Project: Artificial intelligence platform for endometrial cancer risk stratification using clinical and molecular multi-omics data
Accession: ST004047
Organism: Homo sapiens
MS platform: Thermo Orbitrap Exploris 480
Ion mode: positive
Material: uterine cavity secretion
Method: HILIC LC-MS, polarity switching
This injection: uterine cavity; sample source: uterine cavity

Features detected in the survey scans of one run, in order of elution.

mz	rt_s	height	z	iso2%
825.554	431	4.9e6	1	9
533.345	431	4.5e6	1	-
753.475	431	4.2e6	1	-
385.292	431	3.8e6	1	-
644.494	431	3.7e6	1	-
797.502	431	3.6e6	1	-
869.580	431	3.6e6	1	-
732.546	431	3.1e6	1	-
556.442	431	3.1e6	1	-
776.572	431	2.7e6	1	-
913.607	431	2.5e6	1	-
80.948	431	2.2e6	-	-
841.528	431	2.1e6	-	-
489.319	431	2.1e6	-	-
244.954	431	2.0e6	-	-
885.554	431	1.9e6	-	-
204.123	431	1.7e6	-	-
311.269	431	1.5e6	-	-
864.624	431	1.5e6	1	-
957.633	431	1.3e6	1	-
304.300	431	1.1e6	-	-
305.157	431	1.0e6	-	-
468.389	431	1.0e6	-	-
765.532	431	9.4e5	-	-
908.650	431	9.2e5	1	-
261.131	431	8.7e5	-	-
349.183	431	7.9e5	-	-
1001.659	431	6.0e5	-	-
292.877	431	5.9e5	-	-
809.559	431	5.7e5	1	-
332.869	431	5.3e5	-	-
393.210	431	5.1e5	-	-
424.363	431	4.9e5	-	-
192.024	431	4.8e5	-	-
688.520	432	3.5e6	1	-
600.468	432	3.3e6	1	-
95.060	432	2.6e6	-	-
512.416	432	2.0e6	1	-
638.300	432	1.9e6	2	-
820.599	432	1.7e6	1	-
341.266	432	1.4e6	1	-
677.481	432	1.4e6	1	-
721.507	432	1.3e6	1	-
358.893	432	6.3e5	-	-
349.061	432	6.1e5	-	-
225.207	432	5.9e5	-	-
866.732	432	5.7e5	-	-
952.676	432	5.6e5	-	-
742.756	432	5.3e5	-	-
100.076	432	4.8e5	-	-
616.318	432	4.5e6	2	-
110.071	432	4.4e6	-	-
698.767	432	2.5e6	-	-
627.309	432	2.4e6	2	-
649.291	432	1.8e6	2	-
545.402	432	1.6e6	1	-
633.454	432	1.6e6	1	-
501.376	432	1.5e6	1	-
589.428	432	1.5e6	-	-
457.350	432	1.4e6	-	-
327.080	432	8.7e5	-	-
660.282	432	8.2e5	2	-
413.324	432	7.7e5	-	-
628.499	432	6.5e5	-	-
716.552	432	6.1e5	-	-
298.101	433	1.6e6	-	-
276.119	433	1.2e6	-	-
370.052	433	1.1e6	-	-
320.083	433	9.8e5	-	-
392.034	433	7.9e5	-	-
342.065	433	6.9e5	-	-
414.016	434	5.3e5	-	-
137.071	434	5.1e5	-	-
348.070	435	2.3e6	1	-
426.991	436	9.9e5	-	-
405.009	436	6.1e5	-	-
590.815	436	5.1e5	2	-
346.041	436	8.9e5	-	-
648.315	437	1.3e6	2	-
637.324	437	1.2e6	2	-
611.026	437	9.2e5	-	-
654.989	437	5.2e5	-	-
626.333	438	2.6e6	2	-
798.819	438	1.3e6	2	-
633.008	438	8.2e5	-	-
112.051	438	7.0e5	-	-
659.306	438	5.7e5	2	-
809.809	438	5.5e5	-	-
787.827	438	2.4e6	2	-
562.401	438	9.9e5	-	-
776.836	438	7.9e5	2	-
709.450	438	5.6e5	-	-
634.083	438	5.0e5	-	-
357.056	438	4.8e5	-	-
474.348	439	8.7e5	-	-
645.497	439	6.5e5	-	-
601.471	439	6.4e5	-	-
550.127	440	1.4e6	1	-
590.120	440	1.2e6	1	-
237.997	440	5.7e5	-	-
612.102	440	5.4e5	-	-
656.065	440	4.8e5	-	-
212.043	441	2.1e6	-	-
216.015	441	9.8e5	-	-
136.048	441	5.6e5	-	-
337.062	442	4.1e6	1	-
359.044	442	2.9e6	1	-
381.026	442	2.1e6	1	-
403.008	442	1.5e6	-	-
353.026	442	9.2e5	-	-
443.000	442	7.2e5	-	-
508.972	442	6.3e5	-	-
375.008	442	5.8e5	-	-
608.014	442	5.6e5	-	-
396.990	442	5.1e5	-	-
160.060	442	4.8e5	-	-
517.371	443	2.8e6	-	-
649.450	443	2.5e6	1	-
664.116	443	2.3e6	1	9
732.547	443	1.7e6	-	-
331.045	443	1.4e6	1	-
132.077	443	1.3e6	-	-
781.529	443	1.1e6	-	-
246.156	443	8.9e5	-	-
474.348	443	8.0e5	-	-
586.032	443	8.0e5	-	-
686.098	443	6.8e5	-	-
633.455	443	6.4e5	-	-
555.793	444	1.4e6	2	-
204.123	444	1.2e6	-	-
129.066	444	8.0e5	-	-
229.119	444	6.6e5	-	-
564.050	444	6.5e5	-	-
577.775	444	4.8e5	-	-
123.055	444	2.3e6	1	-
130.050	444	5.9e5	-	-
346.028	444	5.0e5	-	-
566.784	445	1.0e6	2	-
600.468	446	2.1e6	1	-
649.450	446	2.0e6	-	-
644.494	446	1.9e6	1	-
732.547	446	1.7e6	-	-
820.599	446	1.0e6	-	-
781.529	446	9.4e5	-	-
606.427	446	6.8e5	-	-
777.576	446	6.6e5	-	-
864.626	446	6.1e5	-	-
518.374	446	5.4e5	-	-
345.071	446	6.8e5	-	-
85.076	448	1.0e6	-	-
652.826	448	6.8e5	2	-
641.836	448	5.7e5	2	-
324.045	448	5.0e5	-	-
71.060	449	7.9e5	-	-
687.195	450	1.7e6	1	7
468.390	450	8.9e5	-	-
556.442	450	1.8e6	-	-
776.573	450	1.2e6	-	-
127.098	450	1.1e6	-	-
427.224	452	8.5e5	2	-
310.176	452	7.5e5	1	-
489.115	452	6.7e5	1	-
484.117	454	1.4e6	1	-
506.099	454	8.5e5	1	-
277.103	454	6.2e5	-	-
346.041	454	5.8e5	-	-
688.520	456	1.5e6	-	-
512.416	456	1.5e6	-	-
744.323	457	8.4e5	2	-
733.332	457	6.7e5	2	-
428.037	457	6.5e5	-	-
645.332	458	8.1e5	-	-
779.841	460	3.1e6	2	-
768.850	460	2.8e6	2	-
790.832	460	5.8e5	2	-
453.968	462	7.0e5	-	-
286.056	462	6.0e5	-	-
366.041	462	4.2e6	1	-
322.077	462	3.0e6	1	-
388.023	462	2.6e6	1	-
410.005	462	1.7e6	1	-
431.987	462	1.3e6	1	-
568.185	462	1.1e6	1	-
304.066	462	1.0e6	1	-
194.045	462	7.7e5	-	-
276.072	462	6.6e5	-	-
212.055	462	4.8e5	-	-
743.910	464	4.9e5	2	-
575.110	464	4.8e5	1	82
744.838	466	6.3e5	2	-
791.421	466	4.8e5	2	-
136.062	466	3.5e6	1	-
164.930	466	1.3e6	-	-
142.948	466	5.9e5	-	-
253.082	467	9.1e5	-	-
186.912	467	7.9e5	-	-
605.424	467	7.0e5	-	-
561.397	467	6.7e5	-	-
649.450	467	5.7e5	-	-
693.476	467	5.4e5	-	-
737.503	467	4.7e5	-	-
393.193	468	4.9e5	2	-
920.458	468	4.8e5	2	-
499.080	469	5.3e5	-	-
522.203	470	5.1e5	1	-
543.132	470	1.9e6	1	10
429.098	470	1.3e6	1	-
255.218	470	1.0e6	-	-
85.029	470	8.6e5	-	-
549.140	470	7.0e5	-	-
511.101	470	4.8e5	-	-
174.087	472	6.7e5	-	-
508.003	472	5.1e5	-	-
584.133	473	8.0e5	1	-
232.141	473	5.0e5	-	-
449.077	474	1.2e6	-	-
311.269	474	9.6e5	1	-
427.095	474	2.1e6	1	-
74.097	475	4.9e5	-	-
128.953	476	4.4e6	-	-
128.071	477	1.7e6	-	-
120.966	477	7.7e5	-	-
118.086	479	3.7e6	1	-
185.990	479	2.0e6	-	-
247.965	481	6.6e5	-	-
732.547	481	6.1e5	-	-
337.172	482	3.5e6	1	-
657.375	482	1.0e6	2	-
207.972	483	2.6e6	-	-
124.937	483	4.9e5	-	-
586.338	485	3.7e6	2	-
247.094	485	2.2e6	1	-
142.026	485	2.9e6	-	-
446.261	485	1.9e6	1	-
164.008	485	1.8e6	-	-
284.172	485	1.2e6	1	-
597.329	485	7.6e5	2	-
457.169	485	5.0e5	1	-
295.150	486	1.2e6	1	-
223.634	486	1.1e6	2	-
621.856	486	9.6e5	2	-
348.991	486	5.0e5	-	-
819.823	489	5.1e5	2	-
808.832	489	5.3e5	2	-
276.156	491	6.5e5	-	-
556.137	491	6.1e5	-	-
247.129	492	5.7e5	-	-
309.166	493	1.2e6	-	-
291.155	493	9.2e5	-	-
732.546	493	5.4e6	1	-
600.468	493	5.2e6	1	-
776.572	493	4.7e6	1	-
613.159	493	4.5e6	1	12
556.442	493	4.3e6	1	-
820.599	493	3.4e6	1	-
175.119	493	2.8e6	-	-
512.416	493	2.6e6	1	-
716.552	493	2.0e6	-	-
635.141	493	1.5e6	1	-
628.499	493	1.5e6	-	-
804.605	493	1.4e6	-	-
584.473	493	1.0e6	-	-
605.423	493	1.0e6	-	-
331.147	493	6.9e5	-	-
561.397	493	5.9e5	-	-
429.318	493	5.2e5	-	-
540.446	493	5.1e5	-	-
657.123	493	5.1e5	-	-
679.104	493	4.7e5	-	-
363.698	495	5.8e5	-	-
184.062	495	5.3e5	-	-
118.086	495	3.3e6	-	-
99.092	495	8.5e5	-	-
188.176	496	5.9e5	-	-
399.144	497	1.0e6	-	-
304.300	497	5.4e5	-	-
682.312	498	1.2e6	3	-
228.037	499	6.2e5	-	-
250.094	499	5.3e5	-	-
415.230	500	5.5e5	-	-
600.468	501	1.6e6	-	-
146.982	501	1.3e6	-	-
512.416	501	1.2e6	-	-
468.389	501	8.5e5	-	-
125.000	501	8.3e5	-	-
284.033	501	5.8e5	-	-
582.164	502	6.3e5	-	-
262.051	503	2.2e6	-	-
287.244	503	5.8e5	-	-
207.059	504	5.4e5	-	-
222.029	505	1.4e6	-	-
304.162	505	1.1e6	-	-
86.097	505	1.8e6	-	-
1120.268	505	5.6e5	-	-
184.068	506	1.8e6	-	-
257.075	506	6.8e5	-	-
730.237	507	2.6e6	1	-
746.211	507	5.3e5	-	-
184.084	507	5.2e5	-	-
186.077	509	7.1e5	-	-
1135.266	509	6.6e5	3	-
85.028	509	6.1e5	-	-
140.093	509	5.8e5	-	-
872.277	509	5.2e5	-	-
1137.597	509	7.6e5	-	-
184.084	509	4.7e5	-	-
705.185	510	1.1e6	-	-
993.896	510	1.0e6	-	-
1060.091	510	7.1e5	-	-
276.156	510	6.3e5	-	-
1137.811	510	5.4e5	-	-
993.772	510	5.2e5	-	-
591.150	510	4.9e5	-	-
992.520	511	9.4e5	-	-
1058.557	511	8.9e5	-	-
992.710	511	8.3e5	-	-
1140.157	511	8.2e5	-	-
1058.756	511	7.9e5	-	-
994.208	511	7.6e5	1	-
1135.739	511	5.3e5	-	-
1137.233	511	4.9e5	-	-
1063.289	511	1.2e6	-	-
1059.959	511	1.0e6	-	-
934.315	511	7.9e5	-	-
1138.878	511	7.7e5	-	-
996.644	511	7.5e5	-	-
934.255	511	7.2e5	-	-
994.020	511	6.9e5	-	-
993.959	511	6.8e5	-	-
995.452	511	6.5e5	-	-
1134.094	511	6.3e5	-	-
992.584	511	6.0e5	-	-
995.083	511	5.4e5	-	-
1137.453	511	5.3e5	-	-
935.431	511	5.1e5	-	-
1063.088	511	4.7e5	-	-
1137.373	512	8.6e5	-	-
992.333	512	7.9e5	-	-
935.669	512	6.1e5	-	-
1060.354	512	4.9e5	1	-
958.722	513	6.3e5	-	-
1134.234	513	5.3e5	-	-
992.776	513	5.2e5	-	-
1059.889	513	5.0e5	-	-
1064.555	513	4.8e5	-	-
217.155	514	7.7e5	-	-
956.318	515	5.0e5	-	-
955.918	515	5.5e5	-	-
971.627	516	9.6e5	-	-
1110.573	516	5.4e5	-	-
1113.284	516	4.8e5	-	-
1110.288	517	1.1e6	-	-
1110.432	517	7.4e5	-	-
971.751	517	7.3e5	-	-
1110.002	517	6.4e5	-	-
1110.146	517	5.7e5	-	-
971.499	517	7.5e5	-	-
310.235	519	6.1e5	-	-
936.106	520	8.3e5	-	-
936.504	520	5.8e5	-	-
933.501	521	1.1e6	-	-
936.304	521	7.7e5	-	-
933.100	521	7.5e5	-	-
935.904	521	7.2e5	-	-
936.709	521	5.3e5	-	-
933.301	521	1.0e6	-	-
933.702	521	8.3e5	-	-
933.903	521	4.8e5	-	-
897.769	524	5.3e5	-	-
892.290	524	4.9e5	1	-
939.303	525	5.6e5	-	-
939.504	525	4.8e5	-	-
600.467	525	1.5e6	1	-
688.520	525	1.2e6	1	-
556.442	525	1.2e6	1	-
512.415	525	9.7e5	1	-
614.347	525	5.0e5	3	-
645.497	525	4.8e5	-	-
993.505	526	1.5e6	1	-
709.934	526	9.0e5	-	-
709.791	526	8.9e5	-	-
827.755	526	7.8e5	3	-
851.263	526	6.7e5	1	-
638.026	526	5.1e5	3	-
710.364	526	5.0e5	-	-
827.921	527	1.4e6	3	-
993.706	527	1.2e6	-	-
993.303	527	1.2e6	1	-
710.077	527	1.1e6	-	-
199.069	527	1.0e6	-	-
993.905	527	8.9e5	-	-
710.221	527	7.6e5	-	-
994.106	527	6.9e5	-	-
993.103	527	4.8e5	-	-
311.269	528	1.2e6	-	-
346.009	529	2.1e6	-	-
310.201	531	6.8e5	-	-
302.019	532	8.6e5	1	-
328.212	532	5.7e5	-	-
484.276	532	5.6e5	1	-
